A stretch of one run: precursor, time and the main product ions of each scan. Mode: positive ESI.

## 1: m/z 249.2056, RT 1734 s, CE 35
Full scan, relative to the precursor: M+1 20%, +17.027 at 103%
100.920/7
114.895/32
116.933/12
132.971/3
173.010/100
174.836/8
190.911/2
193.084/2
230.839/13

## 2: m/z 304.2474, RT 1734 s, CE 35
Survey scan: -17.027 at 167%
183.164/3
199.081/10
228.039/3
245.152/3
259.163/4
262.737/41
268.021/3
280.798/9
286.077/44
286.888/100
287.844/3

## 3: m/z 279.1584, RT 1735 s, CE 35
131.158/3
148.986/36
166.914/9
200.763/4
204.129/12
204.857/100
221.178/3
223.135/4
232.924/4
235.080/3
237.227/7
237.914/10
243.168/6
261.142/12

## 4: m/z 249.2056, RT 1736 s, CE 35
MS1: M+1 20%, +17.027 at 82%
100.969/6
114.866/28
116.947/11
159.004/2
173.000/100
175.120/7
191.083/2
230.956/15

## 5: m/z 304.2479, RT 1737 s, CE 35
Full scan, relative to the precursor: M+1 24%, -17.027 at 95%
199.115/16
223.025/5
228.051/7
232.119/4
241.180/12
245.009/4
258.913/6
262.861/54
269.169/5
276.109/3
280.761/6
286.240/71
286.898/100
287.910/6

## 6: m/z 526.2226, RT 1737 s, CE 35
266.980/36
313.036/33
363.210/33
482.403/59
496.893/43
498.862/100

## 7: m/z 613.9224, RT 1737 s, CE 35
223.187/27
357.143/69
491.329/100
542.009/80
584.201/82
595.541/62
596.203/52
597.540/68

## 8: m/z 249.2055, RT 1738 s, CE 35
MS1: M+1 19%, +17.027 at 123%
100.989/5
114.951/27
116.924/13
173.019/100
174.830/6
231.031/9

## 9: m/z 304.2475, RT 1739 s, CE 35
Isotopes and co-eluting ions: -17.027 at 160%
199.128/7
217.986/2
240.739/6
258.988/6
262.859/27
263.812/3
276.971/4
280.840/7
286.687/100
295.247/2

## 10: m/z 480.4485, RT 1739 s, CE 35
369.160/37
417.057/25
434.263/34
435.102/37
438.524/100
439.139/78
439.866/64
462.059/37
463.281/37
464.929/58

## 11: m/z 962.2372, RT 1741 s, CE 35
920.525/100

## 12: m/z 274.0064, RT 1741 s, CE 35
97.052/16
147.057/15
160.948/17
162.968/39
170.950/26
177.038/53
179.033/15
209.167/22
217.261/36
218.270/22
229.004/24
233.023/31
256.323/100
257.319/65

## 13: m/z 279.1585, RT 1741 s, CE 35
149.001/32
166.939/8
201.180/3
204.777/100
221.124/4
251.205/2
261.213/12

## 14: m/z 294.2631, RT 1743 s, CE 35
248.999/100
252.879/2
275.914/3

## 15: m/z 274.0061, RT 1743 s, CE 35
148.990/20
161.898/10
163.006/30
172.208/11
199.070/20
204.053/27
210.857/12
215.103/19
228.134/14
228.986/20
232.851/46
250.854/21
255.953/100
257.131/22

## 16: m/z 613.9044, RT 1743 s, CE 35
374.885/34
549.005/34
572.224/100
589.870/37
595.469/37
596.472/60
597.358/37

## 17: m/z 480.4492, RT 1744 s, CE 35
356.370/30
373.253/100
381.983/18
389.917/10
391.067/37
434.163/51
435.025/30
439.296/81
453.208/42
460.907/19
461.898/89

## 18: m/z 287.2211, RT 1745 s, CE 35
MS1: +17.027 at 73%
110.880/20
125.069/28
174.990/81
187.042/43
199.118/62
201.259/21
217.088/27
223.083/46
224.824/81
245.075/22
246.032/50
269.035/100
271.051/17
272.295/29

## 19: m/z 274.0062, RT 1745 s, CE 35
149.006/14
161.117/11
202.022/15
203.033/12
211.103/15
214.926/10
217.066/31
226.995/22
229.226/13
245.986/10
250.787/26
255.124/26
255.989/100
265.308/13

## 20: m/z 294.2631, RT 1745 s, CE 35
249.059/100
276.188/3

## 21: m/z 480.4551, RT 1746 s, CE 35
268.325/52
281.949/56
327.761/20
396.223/17
421.895/100
424.011/17
434.998/44
436.221/23
439.103/74
444.099/47
457.043/32
461.944/66
463.376/12

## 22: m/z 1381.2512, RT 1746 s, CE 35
1299.228/100

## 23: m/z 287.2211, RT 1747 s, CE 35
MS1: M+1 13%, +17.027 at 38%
124.878/30
148.899/28
161.030/26
163.004/28
174.985/73
199.164/50
201.104/29
222.995/45
225.018/100
229.015/40
231.174/26
245.988/100
269.174/94
270.063/29

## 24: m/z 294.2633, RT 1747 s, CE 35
248.996/100
275.969/3

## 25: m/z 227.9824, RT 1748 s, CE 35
121.056/2
138.955/2
186.960/100
191.238/3
192.217/2
209.240/7
210.027/9

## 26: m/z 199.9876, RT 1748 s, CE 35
68.889/2
70.019/2
83.020/5
83.925/4
97.083/3
111.075/3
122.076/2
158.928/100
181.057/4
182.117/6
183.059/4

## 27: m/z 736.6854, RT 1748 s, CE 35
449.135/26
651.950/11
677.776/9
679.369/13
718.316/100
726.045/16

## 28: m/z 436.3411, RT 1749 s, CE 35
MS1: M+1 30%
278.967/2
390.928/100

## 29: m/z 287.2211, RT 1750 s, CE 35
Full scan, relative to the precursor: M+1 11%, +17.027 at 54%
125.098/9
160.953/16
163.069/9
170.813/9
175.006/71
188.908/10
199.078/57
222.989/46
225.047/67
231.274/10
241.124/12
258.921/15
269.253/100
270.159/55

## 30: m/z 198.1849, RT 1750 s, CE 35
68.981/52
78.906/27
80.999/47
82.987/94
92.909/34
95.025/55
96.962/100
99.980/25
106.990/49
110.950/30
113.962/33
120.924/55
127.995/30
180.033/21

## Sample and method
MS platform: LTQ-FT (Thermo Fisher Scientific)
Sample: blank or medium control
Dataset: LC-MS analysis of parsley
Accession: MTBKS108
